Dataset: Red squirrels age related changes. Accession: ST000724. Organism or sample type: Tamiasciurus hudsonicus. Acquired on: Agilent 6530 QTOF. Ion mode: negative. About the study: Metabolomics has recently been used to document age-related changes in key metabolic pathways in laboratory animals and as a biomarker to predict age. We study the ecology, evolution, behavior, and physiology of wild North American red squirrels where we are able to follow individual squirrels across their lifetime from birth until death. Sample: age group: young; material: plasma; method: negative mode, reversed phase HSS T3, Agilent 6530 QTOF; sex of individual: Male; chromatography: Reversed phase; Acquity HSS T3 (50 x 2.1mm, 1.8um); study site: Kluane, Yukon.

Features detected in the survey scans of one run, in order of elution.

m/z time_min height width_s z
586.313 21.67 1.8e3 3 1
475.291 21.69 2.5e3 4 -
293.212 21.70 5.6e3 3 -
552.287 21.70 3.1e3 5 1
778.523 21.70 1.5e3 4 1
431.280 21.70 3.8e3 3 1
394.147 21.70 3.2e3 4 -
395.171 21.70 3.1e3 4 -
667.412 21.70 3.1e3 4 1
391.165 21.70 3.0e3 4 -
347.201 21.70 2.8e3 3 -
828.540 21.70 2.3e3 3 1
411.154 21.70 1.8e3 4 -
199.170 21.70 1.7e3 5 -
645.432 21.70 1.7e3 2 -
359.223 21.71 6.7e3 4 1
401.193 21.71 4.4e3 3 -
269.212 21.71 3.7e3 4 -
335.220 21.71 3.4e3 4 -
433.129 21.71 2.2e3 4 1
436.090 21.71 2.1e3 4 1
430.124 21.71 1.4e3 4 -
689.397 21.71 1.3e3 3 -
481.283 21.72 3.0e3 3 -
804.537 21.72 2.1e3 3 1
345.132 21.72 1.9e3 4 -
582.342 21.73 2.7e3 4 -
535.328 21.74 1.5e3 3 -
223.169 21.75 4.1e3 4 -
474.264 21.75 3.7e3 4 -
378.266 21.76 2.0e3 4 -
606.304 21.76 1.8e3 6 -
528.288 21.77 4.2e3 6 1
407.279 21.77 2.2e3 10 -
450.265 21.77 1.3e3 5 -
431.310 21.78 2.5e3 6 -
145.926 21.80 2.2e3 33 -
391.287 21.80 7.7e3 6 -
271.227 21.80 3.7e3 4 -
279.230 21.81 2.0e3 5 -
211.170 21.81 1.8e3 3 -
380.245 21.82 2.4e3 5 -
436.198 21.82 1.9e3 4 -
623.375 21.82 1.7e3 2 -
433.326 21.82 1.5e3 3 -
396.217 21.82 1.4e3 7 -
301.214 21.82 1.4e3 4 -
402.150 21.83 9.9e3 3 -
419.155 21.83 6.5e3 3 1
455.207 21.83 6.0e3 3 1
131.944 21.83 5.5e3 32 -
446.227 21.83 4.2e3 4 -
584.356 21.83 4.1e3 4 1
639.458 21.83 4.0e3 3 -
473.161 21.83 3.0e3 4 -
380.179 21.83 2.9e3 3 -
438.133 21.83 2.8e3 4 -
433.219 21.83 2.5e3 11 -
692.375 21.83 2.4e3 2 -
576.294 21.83 2.1e3 4 -
729.427 21.83 2.1e3 2 -
860.549 21.83 1.9e3 3 -
440.131 21.83 1.6e3 3 -
523.194 21.83 1.5e3 3 -
698.471 21.83 1.5e3 2 -
513.162 21.83 1.4e3 3 -
446.090 21.83 1.4e3 4 -
836.544 21.84 8.2e3 3 1
399.348 21.84 7.4e3 3 1
541.386 21.84 7.1e3 3 1
343.229 21.84 6.6e3 2 -
257.130 21.84 5.5e3 5 1
403.149 21.84 5.2e3 2 -
550.313 21.84 4.3e3 4 -
335.212 21.84 3.7e3 2 -
359.219 21.84 3.5e3 3 -
445.175 21.84 3.1e3 4 -
298.156 21.84 3.1e3 24 -
609.371 21.84 3.0e3 3 -
551.299 21.84 2.9e3 4 -
325.117 21.84 2.8e3 4 -
895.556 21.84 2.6e3 4 1
279.163 21.84 2.5e3 7 -
356.063 21.84 2.2e3 3 -
477.317 21.84 2.1e3 7 1
110.976 21.84 2.1e3 45 -
360.015 21.84 2.0e3 4 -
362.011 21.84 1.9e3 4 -
444.093 21.84 1.9e3 4 -
643.488 21.84 1.7e3 3 1
519.402 21.84 1.7e3 4 -
705.458 21.84 1.7e3 2 -
358.059 21.84 1.6e3 4 -
637.464 21.84 1.6e3 3 -
619.289 21.84 1.3e3 4 -
335.145 21.85 7.7e3 4 1
320.068 21.85 7.0e3 4 1
716.487 21.85 6.7e3 3 1
489.317 21.85 5.5e3 3 1
329.126 21.85 4.7e3 5 -
